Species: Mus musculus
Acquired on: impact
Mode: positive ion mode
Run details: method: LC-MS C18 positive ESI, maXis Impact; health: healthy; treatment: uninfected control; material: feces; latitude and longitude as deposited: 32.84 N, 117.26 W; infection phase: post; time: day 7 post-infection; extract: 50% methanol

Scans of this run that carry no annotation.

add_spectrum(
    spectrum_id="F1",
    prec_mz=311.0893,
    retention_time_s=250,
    peak_list={
    92.053: 21,
    93.059: 2,
    108.048: 45,
    109.052: 3,
    110.065: 3,
    127.053: 3,
    141.057: 2,
    154.064: 10,
    155.072: 6,
    156.014: 38,
    156.080: 100,
    157.016: 3,
    157.083: 6,
    173.061: 8,
    218.025: 8,
    230.082: 3,
    245.105: 11
}
)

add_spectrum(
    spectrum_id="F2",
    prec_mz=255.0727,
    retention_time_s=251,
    peak_list={
    91.059: 13,
    110.075: 7,
    119.051: 9,
    119.086: 6,
    137.026: 50,
    152.068: 8,
    153.073: 14,
    154.080: 7,
    157.070: 12,
    181.068: 38,
    184.062: 6,
    185.054: 6,
    197.064: 13,
    199.077: 100,
    200.083: 12,
    209.067: 10,
    227.072: 41,
    237.056: 25
}
)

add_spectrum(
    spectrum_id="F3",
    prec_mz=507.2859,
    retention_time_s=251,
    peak_list={
    85.033: 9,
    119.089: 10,
    120.085: 6,
    123.084: 8,
    126.025: 45,
    137.099: 10,
    144.105: 19,
    175.151: 16,
    185.135: 14,
    203.146: 23,
    221.156: 48,
    222.159: 10,
    328.159: 6,
    346.169: 9,
    381.277: 15,
    382.261: 100,
    383.265: 29,
    435.255: 13
}
)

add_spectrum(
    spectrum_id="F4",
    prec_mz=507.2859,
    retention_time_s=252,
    peak_list={
    85.033: 18,
    119.089: 12,
    123.084: 6,
    126.025: 43,
    137.099: 11,
    144.105: 16,
    162.115: 8,
    175.150: 16,
    185.135: 19,
    203.146: 26,
    221.156: 50,
    222.159: 8,
    328.159: 6,
    346.169: 8,
    381.276: 17,
    382.260: 100,
    383.264: 28,
    435.257: 15
}
)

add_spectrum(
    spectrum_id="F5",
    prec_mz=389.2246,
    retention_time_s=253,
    peak_list={
    137.098: 2,
    313.106: 3,
    317.195: 100,
    318.199: 13,
    319.201: 3,
    344.118: 3,
    353.246: 2
}
)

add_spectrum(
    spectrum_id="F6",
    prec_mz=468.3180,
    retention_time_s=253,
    peak_list={
    95.064: 3,
    110.075: 52,
    111.078: 4,
    125.099: 3,
    147.120: 3,
    156.080: 100,
    157.082: 10,
    180.104: 10,
    187.149: 3,
    199.182: 4,
    213.163: 4,
    278.188: 3,
    344.174: 7,
    345.178: 5,
    420.285: 4,
    422.302: 7,
    423.299: 3,
    466.291: 9
}
)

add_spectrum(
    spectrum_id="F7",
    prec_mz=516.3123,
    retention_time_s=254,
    peak_list={
    86.100: 10,
    126.025: 100,
    145.105: 10,
    147.119: 15,
    159.121: 29,
    161.136: 20,
    173.135: 13,
    199.150: 12,
    208.065: 17,
    213.164: 12,
    300.126: 11,
    319.245: 14,
    337.254: 54,
    338.258: 13,
    355.265: 21,
    462.268: 67,
    463.274: 11,
    480.277: 24
}
)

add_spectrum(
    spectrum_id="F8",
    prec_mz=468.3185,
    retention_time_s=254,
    peak_list={
    86.102: 13,
    95.064: 6,
    110.075: 56,
    120.084: 5,
    124.081: 5,
    147.119: 5,
    156.079: 100,
    157.081: 6,
    180.104: 18,
    199.183: 12,
    227.179: 6,
    344.173: 11,
    345.179: 5,
    420.284: 6,
    422.305: 18,
    423.308: 7,
    450.296: 4,
    466.294: 17
}
)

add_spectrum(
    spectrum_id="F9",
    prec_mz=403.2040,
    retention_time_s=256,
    peak_list={
    86.099: 4,
    95.092: 3,
    120.084: 3,
    131.090: 2,
    137.099: 3,
    145.107: 2,
    159.121: 3,
    161.137: 2,
    177.131: 3,
    273.133: 2,
    273.167: 9,
    292.161: 2,
    331.174: 100,
    332.178: 19,
    333.179: 4,
    345.191: 10,
    357.155: 4,
    365.317: 2
}
)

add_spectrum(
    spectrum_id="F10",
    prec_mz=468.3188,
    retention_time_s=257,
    peak_list={
    86.101: 3,
    109.105: 5,
    110.075: 56,
    111.079: 5,
    112.091: 3,
    125.100: 2,
    147.120: 2,
    155.109: 3,
    156.080: 100,
    157.083: 9,
    173.121: 3,
    180.105: 5,
    422.303: 20,
    423.301: 6,
    466.291: 5
}
)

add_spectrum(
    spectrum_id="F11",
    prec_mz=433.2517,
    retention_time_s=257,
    peak_list={
    130.067: 2,
    159.094: 7,
    170.063: 4,
    187.087: 3,
    247.089: 2,
    255.147: 2,
    272.174: 2,
    303.179: 2,
    351.190: 3,
    361.221: 100,
    362.225: 19,
    363.226: 3
}
)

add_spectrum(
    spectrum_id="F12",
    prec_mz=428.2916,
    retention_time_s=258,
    peak_list={
    85.033: 23,
    93.073: 8,
    103.079: 11,
    107.090: 16,
    109.105: 13,
    111.083: 11,
    123.121: 9,
    131.073: 46,
    147.119: 13,
    149.136: 43,
    151.116: 10,
    159.094: 10,
    177.168: 12,
    205.162: 19,
    223.170: 18,
    361.224: 23,
    384.277: 100,
    385.282: 16
}
)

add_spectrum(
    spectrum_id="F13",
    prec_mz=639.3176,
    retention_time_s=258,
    peak_list={
    116.075: 3,
    159.096: 2,
    229.157: 2,
    247.114: 3,
    345.146: 100,
    346.149: 27,
    347.150: 3,
    470.230: 11,
    471.236: 4,
    472.243: 2,
    514.217: 4,
    515.222: 2
}
)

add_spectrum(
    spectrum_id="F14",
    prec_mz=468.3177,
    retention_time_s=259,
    peak_list={
    95.062: 2,
    109.106: 2,
    110.075: 59,
    111.078: 5,
    156.079: 100,
    157.082: 9,
    159.093: 2,
    180.104: 3,
    277.218: 2,
    422.304: 17,
    423.304: 7,
    424.314: 3,
    466.288: 4
}
)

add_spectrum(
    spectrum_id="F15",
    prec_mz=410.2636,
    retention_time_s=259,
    peak_list={
    85.033: 61,
    123.047: 87,
    124.050: 8,
    131.073: 6,
    144.105: 20,
    147.118: 5,
    149.063: 19,
    163.078: 18,
    177.057: 7,
    221.155: 31,
    222.153: 5,
    231.141: 6,
    249.150: 100,
    250.153: 19,
    267.162: 13,
    351.181: 21,
    352.189: 5,
    393.225: 5
}
)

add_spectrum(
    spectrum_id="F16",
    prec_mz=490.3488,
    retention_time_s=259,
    peak_list={
    85.032: 30,
    86.100: 26,
    95.088: 16,
    116.074: 32,
    120.084: 100,
    121.104: 17,
    144.103: 21,
    184.075: 27,
    185.167: 28,
    202.108: 13,
    213.159: 31,
    233.165: 14,
    249.149: 15,
    265.216: 18,
    275.203: 36,
    293.215: 48,
    294.218: 19,
    345.149: 26
}
)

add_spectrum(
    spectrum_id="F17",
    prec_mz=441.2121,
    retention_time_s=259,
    peak_list={
    117.037: 4,
    145.032: 31,
    146.035: 3,
    149.063: 3,
    177.057: 100,
    178.061: 12,
    248.130: 3,
    265.156: 7,
    266.158: 2
}
)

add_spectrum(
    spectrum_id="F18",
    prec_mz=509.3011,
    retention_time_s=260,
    peak_list={
    85.032: 24,
    126.025: 37,
    144.106: 11,
    177.166: 11,
    195.176: 9,
    240.198: 4,
    241.183: 6,
    259.192: 28,
    297.207: 15,
    325.203: 9,
    330.175: 16,
    331.179: 5,
    343.166: 4,
    343.213: 5,
    348.184: 10,
    383.291: 16,
    384.276: 100,
    385.278: 25
}
)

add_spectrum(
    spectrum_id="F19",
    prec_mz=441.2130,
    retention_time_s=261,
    peak_list={
    117.038: 5,
    121.104: 5,
    131.072: 8,
    137.064: 7,
    145.031: 37,
    149.064: 5,
    173.135: 6,
    177.057: 100,
    178.061: 13,
    211.150: 6,
    241.195: 6,
    251.183: 21,
    265.156: 8,
    269.191: 42,
    270.197: 10,
    297.187: 8,
    315.192: 9,
    439.319: 5
}
)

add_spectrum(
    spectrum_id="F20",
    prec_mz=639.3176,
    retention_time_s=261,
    peak_list={
    267.174: 2,
    345.146: 100,
    346.151: 27,
    347.158: 5,
    406.129: 3,
    470.229: 9,
    471.232: 5,
    472.245: 14,
    473.246: 4,
    514.219: 4,
    515.224: 3
}
)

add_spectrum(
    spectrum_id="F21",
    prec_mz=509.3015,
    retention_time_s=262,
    peak_list={
    85.033: 23,
    126.025: 53,
    144.105: 15,
    177.166: 8,
    180.104: 10,
    183.188: 6,
    195.178: 14,
    255.172: 20,
    259.192: 26,
    260.196: 7,
    297.207: 15,
    325.201: 7,
    330.177: 20,
    348.184: 10,
    383.292: 21,
    384.276: 100,
    385.280: 33,
    471.289: 11
}
)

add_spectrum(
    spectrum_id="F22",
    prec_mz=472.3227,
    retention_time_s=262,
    peak_list={
    84.084: 9,
    86.099: 8,
    103.078: 18,
    107.088: 11,
    109.104: 18,
    110.075: 16,
    121.103: 14,
    131.073: 100,
    147.116: 8,
    156.081: 20,
    157.063: 9,
    159.120: 10,
    164.076: 8,
    180.105: 19,
    189.113: 11,
    405.247: 54,
    469.305: 25,
    470.324: 19
}
)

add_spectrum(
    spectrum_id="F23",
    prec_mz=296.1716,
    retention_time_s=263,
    peak_list={
    96.085: 20,
    110.064: 38,
    124.079: 100,
    125.086: 57,
    126.094: 14,
    136.077: 34,
    164.074: 34,
    180.104: 18,
    211.126: 44,
    212.127: 19,
    224.134: 21,
    225.139: 17,
    265.133: 13,
    270.138: 31,
    271.142: 19,
    283.145: 22,
    285.162: 83,
    286.168: 20
}
)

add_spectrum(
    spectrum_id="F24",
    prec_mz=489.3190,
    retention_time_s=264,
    peak_list={
    86.101: 29,
    116.074: 25,
    120.084: 54,
    121.086: 4,
    229.157: 19,
    230.159: 2,
    233.167: 100,
    234.171: 21,
    261.162: 47,
    262.165: 9,
    374.247: 3
}
)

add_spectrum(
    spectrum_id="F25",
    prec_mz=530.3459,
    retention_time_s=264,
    peak_list={
    86.101: 19,
    127.090: 100,
    128.091: 9,
    130.068: 20,
    132.084: 20,
    148.006: 9,
    159.095: 55,
    170.063: 8,
    187.089: 44,
    213.136: 9,
    245.189: 17,
    258.162: 88,
    259.163: 13,
    272.177: 33,
    286.157: 73,
    287.161: 21,
    300.169: 9,
    451.329: 31
}
)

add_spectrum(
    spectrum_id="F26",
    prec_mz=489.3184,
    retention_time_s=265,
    peak_list={
    86.100: 38,
    87.105: 2,
    116.074: 31,
    117.077: 3,
    120.084: 63,
    121.087: 6,
    199.183: 2,
    229.157: 17,
    230.161: 3,
    233.167: 100,
    234.170: 18,
    261.162: 40,
    262.164: 9,
    419.228: 2
}
)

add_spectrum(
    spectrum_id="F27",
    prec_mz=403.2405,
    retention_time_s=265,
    peak_list={
    331.210: 100,
    332.213: 16,
    333.218: 2
}
)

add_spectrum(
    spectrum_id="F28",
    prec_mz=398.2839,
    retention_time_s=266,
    peak_list={
    72.085: 4,
    93.071: 3,
    103.079: 16,
    107.088: 5,
    117.093: 7,
    131.074: 100,
    132.078: 9,
    133.105: 4,
    135.120: 6,
    157.104: 4,
    263.084: 5,
    309.076: 6,
    326.079: 3,
    331.211: 24,
    348.291: 5,
    365.315: 4,
    379.295: 4,
    396.274: 4
}
)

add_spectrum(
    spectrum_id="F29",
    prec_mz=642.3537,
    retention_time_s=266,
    peak_list={
    86.100: 100,
    110.075: 39,
    144.105: 44,
    159.094: 79,
    173.130: 28,
    181.053: 21,
    201.127: 23,
    229.157: 57,
    244.095: 38,
    266.128: 26,
    272.175: 23,
    345.145: 100,
    346.149: 29,
    401.181: 33,
    446.191: 26,
    494.275: 23,
    515.221: 21,
    616.257: 27
}
)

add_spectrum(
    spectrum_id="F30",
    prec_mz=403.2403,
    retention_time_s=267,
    peak_list={
    331.210: 100,
    332.214: 17,
    333.214: 2
}
)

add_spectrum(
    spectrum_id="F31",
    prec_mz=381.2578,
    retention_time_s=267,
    peak_list={
    85.068: 6,
    93.075: 7,
    103.079: 30,
    105.039: 9,
    119.088: 12,
    121.104: 8,
    127.079: 7,
    129.073: 7,
    131.073: 100,
    132.076: 14,
    143.088: 10,
    145.099: 7,
    157.104: 8,
    159.080: 8,
    185.136: 17,
    203.146: 10,
    213.129: 22,
    231.141: 15
}
)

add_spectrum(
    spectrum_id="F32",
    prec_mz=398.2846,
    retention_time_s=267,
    peak_list={
    59.057: 3,
    85.070: 4,
    103.078: 20,
    110.073: 2,
    117.094: 7,
    131.073: 100,
    132.076: 7,
    133.106: 3,
    145.104: 3,
    175.139: 3,
    189.116: 4,
    331.209: 25,
    344.256: 4,
    346.277: 3,
    361.277: 3,
    364.283: 4,
    381.312: 5,
    396.247: 2
}
)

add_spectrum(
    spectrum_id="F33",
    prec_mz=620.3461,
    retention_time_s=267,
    peak_list={
    206.120: 100,
    207.122: 13,
    277.193: 72,
    278.195: 15,
    307.201: 9,
    373.176: 40,
    454.271: 76,
    455.269: 22,
    464.219: 24,
    465.226: 25,
    466.233: 70,
    467.240: 36,
    468.248: 23,
    472.281: 67,
    473.284: 22,
    540.006: 19,
    589.305: 14,
    591.318: 24
}
)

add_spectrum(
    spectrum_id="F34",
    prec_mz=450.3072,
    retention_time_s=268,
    peak_list={
    95.065: 10,
    107.089: 11,
    110.075: 100,
    112.091: 11,
    133.033: 15,
    134.030: 13,
    135.122: 11,
    137.062: 62,
    156.079: 91,
    159.120: 10,
    163.115: 10,
    175.042: 10,
    271.207: 10,
    325.110: 15,
    404.293: 81,
    405.292: 26,
    406.307: 14,
    447.272: 12
}
)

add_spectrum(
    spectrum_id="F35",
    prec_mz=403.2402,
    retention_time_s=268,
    peak_list={
    331.211: 100,
    332.214: 16,
    333.216: 2
}
)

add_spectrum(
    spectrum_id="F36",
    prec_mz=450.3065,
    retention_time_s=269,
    peak_list={
    110.075: 31,
    133.030: 14,
    134.032: 12,
    137.062: 100,
    147.118: 10,
    151.078: 11,
    151.115: 23,
    156.081: 31,
    159.120: 11,
    165.059: 11,
    175.042: 18,
    177.059: 11,
    293.155: 14,
    293.215: 20,
    325.111: 25,
    351.091: 12,
    404.294: 13,
    406.305: 11
}
)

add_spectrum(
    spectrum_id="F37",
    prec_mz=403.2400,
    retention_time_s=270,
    peak_list={
    331.211: 100,
    332.214: 16,
    333.216: 2
}
)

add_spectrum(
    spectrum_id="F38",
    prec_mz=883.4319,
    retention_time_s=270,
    peak_list={
    137.063: 5,
    250.146: 7,
    267.172: 5,
    298.110: 4,
    315.136: 11,
    323.093: 68,
    324.096: 14,
    422.162: 13,
    423.164: 3,
    439.188: 44,
    440.191: 13,
    493.198: 9,
    589.256: 19,
    590.259: 8,
    615.234: 3,
    617.251: 100,
    618.254: 41,
    619.256: 9
}
)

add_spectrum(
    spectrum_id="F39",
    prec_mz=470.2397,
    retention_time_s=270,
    peak_list={
    110.073: 2,
    120.085: 2,
    156.079: 2,
    164.072: 3,
    180.105: 3,
    261.126: 11,
    327.134: 3,
    345.147: 100,
    346.150: 23,
    468.301: 6
}
)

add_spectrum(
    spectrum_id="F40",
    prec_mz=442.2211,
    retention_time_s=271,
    peak_list={
    72.085: 8,
    130.091: 7,
    137.063: 100,
    138.065: 6,
    147.119: 8,
    151.079: 6,
    177.056: 11,
    179.070: 10,
    201.059: 18,
    250.144: 47,
    251.154: 11,
    256.062: 13,
    267.171: 29,
    291.067: 9,
    323.094: 71,
    324.095: 16,
    422.158: 11,
    439.186: 21
}
)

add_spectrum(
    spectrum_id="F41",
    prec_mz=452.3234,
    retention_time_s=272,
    peak_list={
    95.063: 10,
    110.075: 100,
    137.063: 28,
    145.104: 15,
    147.120: 10,
    156.080: 81,
    159.118: 13,
    253.197: 18,
    271.208: 11,
    325.109: 8,
    395.298: 11,
    397.310: 12,
    404.287: 9,
    406.307: 46,
    407.307: 12,
    408.323: 12,
    415.325: 9,
    450.297: 31
}
)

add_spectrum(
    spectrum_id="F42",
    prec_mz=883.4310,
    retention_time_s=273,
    peak_list={
    137.063: 9,
    250.145: 13,
    267.172: 8,
    298.108: 9,
    315.135: 20,
    323.093: 53,
    324.096: 11,
    345.145: 7,
    422.161: 22,
    439.186: 64,
    440.190: 20,
    493.198: 18,
    589.256: 12,
    590.260: 8,
    615.229: 7,
    617.249: 100,
    618.254: 40,
    619.261: 9
}
)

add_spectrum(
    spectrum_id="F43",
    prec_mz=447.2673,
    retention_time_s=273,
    peak_list={
    95.086: 2,
    110.074: 5,
    121.105: 3,
    124.079: 5,
    133.105: 2,
    134.029: 4,
    136.065: 4,
    140.109: 3,
    145.105: 3,
    156.079: 3,
    173.132: 3,
    253.194: 4,
    271.207: 4,
    317.190: 2,
    369.196: 2,
    375.237: 100,
    376.242: 21,
    377.240: 3
}
)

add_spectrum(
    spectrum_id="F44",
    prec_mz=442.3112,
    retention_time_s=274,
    peak_list={
    103.079: 21,
    111.058: 19,
    120.083: 11,
    130.090: 11,
    131.073: 100,
    135.120: 13,
    137.062: 42,
    145.032: 8,
    157.105: 8,
    183.120: 9,
    228.052: 15,
    250.148: 16,
    267.172: 14,
    277.195: 9,
    323.089: 11,
    375.237: 67,
    423.285: 9,
    439.189: 8
}
)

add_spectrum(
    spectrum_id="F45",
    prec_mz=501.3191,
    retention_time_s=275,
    peak_list={
    86.101: 8,
    98.100: 32,
    99.103: 3,
    116.074: 18,
    120.085: 4,
    132.084: 14,
    134.099: 17,
    217.172: 58,
    218.176: 8,
    229.157: 9,
    245.167: 100,
    246.170: 20,
    273.162: 49,
    274.164: 10,
    345.144: 3
}
)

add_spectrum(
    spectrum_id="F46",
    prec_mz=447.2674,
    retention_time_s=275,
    peak_list={
    110.074: 4,
    124.079: 6,
    134.029: 5,
    135.119: 3,
    136.064: 4,
    137.061: 5,
    140.110: 4,
    145.104: 5,
    156.081: 3,
    159.118: 3,
    231.051: 4,
    260.043: 3,
    271.208: 3,
    279.232: 3,
    317.194: 3,
    375.237: 100,
    376.239: 19,
    397.311: 3
}
)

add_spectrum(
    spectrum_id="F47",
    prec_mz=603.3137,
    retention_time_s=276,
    peak_list={
    116.075: 9,
    120.084: 10,
    180.104: 14,
    200.092: 20,
    227.105: 13,
    228.089: 14,
    251.141: 10,
    259.110: 6,
    263.141: 27,
    269.152: 6,
    295.166: 10,
    303.171: 7,
    313.177: 100,
    314.178: 15,
    323.161: 6,
    341.172: 35,
    342.173: 5,
    486.263: 6
}
)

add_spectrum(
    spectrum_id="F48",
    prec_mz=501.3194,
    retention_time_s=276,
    peak_list={
    86.099: 7,
    98.100: 37,
    116.074: 20,
    120.083: 4,
    126.025: 7,
    132.083: 16,
    134.100: 17,
    162.058: 4,
    208.067: 5,
    211.148: 5,
    217.173: 58,
    218.174: 10,
    229.158: 9,
    245.166: 100,
    246.171: 19,
    273.162: 43,
    274.164: 12,
    498.319: 7
}
)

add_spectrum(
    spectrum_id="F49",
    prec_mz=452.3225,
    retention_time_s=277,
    peak_list={
    107.088: 9,
    110.075: 100,
    145.104: 15,
    147.120: 14,
    156.080: 84,
    157.082: 10,
    159.119: 18,
    211.149: 11,
    213.166: 10,
    271.206: 15,
    283.205: 13,
    337.217: 14,
    355.225: 9,
    397.315: 11,
    406.308: 76,
    407.310: 21,
    408.326: 14,
    415.320: 12
}
)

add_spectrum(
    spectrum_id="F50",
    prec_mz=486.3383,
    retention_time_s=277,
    peak_list={
    103.076: 19,
    131.074: 100,
    132.078: 9,
    147.119: 8,
    159.121: 8,
    161.137: 11,
    171.121: 9,
    173.136: 7,
    175.150: 7,
    189.129: 9,
    201.165: 9,
    299.140: 10,
    331.166: 24,
    332.174: 11,
    359.161: 65,
    360.165: 26,
    419.263: 43,
    465.283: 13
}
)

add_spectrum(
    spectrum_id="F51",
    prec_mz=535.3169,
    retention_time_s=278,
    peak_list={
    85.033: 12,
    121.104: 8,
    126.025: 36,
    133.105: 6,
    137.099: 9,
    144.105: 13,
    162.115: 6,
    213.167: 8,
    231.176: 9,
    249.187: 39,
    250.190: 5,
    333.205: 6,
    351.220: 9,
    356.191: 5,
    374.201: 9,
    409.308: 15,
    410.292: 100,
    411.295: 30
}
)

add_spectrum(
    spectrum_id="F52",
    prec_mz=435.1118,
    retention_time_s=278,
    peak_list={
    188.038: 3,
    228.013: 2,
    228.050: 90,
    229.057: 100,
    230.061: 19,
    231.056: 4,
    240.108: 2,
    389.097: 3,
    414.234: 3,
    417.091: 5
}
)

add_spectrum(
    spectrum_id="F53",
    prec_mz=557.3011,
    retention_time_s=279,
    peak_list={
    116.073: 15,
    120.083: 12,
    126.025: 21,
    137.063: 13,
    144.105: 18,
    148.007: 100,
    192.105: 69,
    267.170: 15,
    288.196: 20,
    305.188: 26,
    333.184: 15,
    373.201: 28,
    396.182: 21,
    432.277: 57,
    433.278: 11,
    498.212: 38,
    554.245: 32,
    555.252: 20
}
)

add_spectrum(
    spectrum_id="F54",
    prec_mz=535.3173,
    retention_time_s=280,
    peak_list={
    85.032: 15,
    121.104: 12,
    126.025: 45,
    133.105: 6,
    135.120: 8,
    144.105: 18,
    147.120: 12,
    162.116: 7,
    213.166: 11,
    231.176: 8,
    249.187: 49,
    250.191: 11,
    356.190: 7,
    374.200: 9,
    409.309: 16,
    410.292: 100,
    411.295: 29,
    463.290: 14
}
)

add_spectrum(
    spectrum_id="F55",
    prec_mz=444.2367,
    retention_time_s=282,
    peak_list={
    107.092: 5,
    135.120: 5,
    137.063: 100,
    138.067: 7,
    145.105: 6,
    173.133: 6,
    176.051: 13,
    179.074: 8,
    220.098: 8,
    243.214: 7,
    250.145: 27,
    251.179: 7,
    267.172: 23,
    319.061: 20,
    323.093: 16,
    351.087: 50,
    352.093: 11,
    426.254: 8
}
)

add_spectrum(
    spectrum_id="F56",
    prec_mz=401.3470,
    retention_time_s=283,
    peak_list={
    72.085: 24,
    85.033: 20,
    95.089: 18,
    119.089: 10,
    133.105: 10,
    137.100: 10,
    203.147: 12,
    242.177: 20,
    259.205: 10,
    267.235: 21,
    331.212: 12,
    348.291: 50,
    349.293: 11,
    365.319: 25,
    366.302: 100,
    367.304: 22,
    383.330: 73,
    384.315: 37
}
)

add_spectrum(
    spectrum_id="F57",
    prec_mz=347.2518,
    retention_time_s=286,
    peak_list={
    81.073: 13,
    93.074: 12,
    95.090: 14,
    107.089: 13,
    109.105: 17,
    121.104: 20,
    131.088: 12,
    133.105: 17,
    139.115: 12,
    145.104: 12,
    147.119: 17,
    149.099: 12,
    159.120: 14,
    247.209: 15,
    265.217: 13,
    275.203: 54,
    293.213: 100,
    294.215: 12
}
)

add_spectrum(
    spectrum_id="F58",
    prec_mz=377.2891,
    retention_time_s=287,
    peak_list={
    93.073: 34,
    107.089: 45,
    121.105: 45,
    147.084: 56,
    159.084: 40,
    159.119: 34,
    163.078: 31,
    173.099: 35,
    175.077: 30,
    187.115: 37,
    201.092: 37,
    216.106: 38,
    225.165: 36,
    243.175: 52,
    271.171: 58,
    342.245: 87,
    357.271: 39,
    359.270: 100
}
)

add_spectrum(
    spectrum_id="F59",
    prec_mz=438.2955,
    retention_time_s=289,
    peak_list={
    85.033: 39,
    103.079: 33,
    117.093: 6,
    123.047: 60,
    131.073: 100,
    137.061: 8,
    144.105: 7,
    145.107: 4,
    149.061: 6,
    163.078: 11,
    189.117: 5,
    231.115: 15,
    249.188: 16,
    253.196: 5,
    277.182: 63,
    278.186: 11,
    379.211: 12,
    381.317: 9
}
)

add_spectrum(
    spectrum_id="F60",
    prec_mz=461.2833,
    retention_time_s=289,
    peak_list={
    389.252: 100,
    390.256: 23,
    391.258: 3
}
)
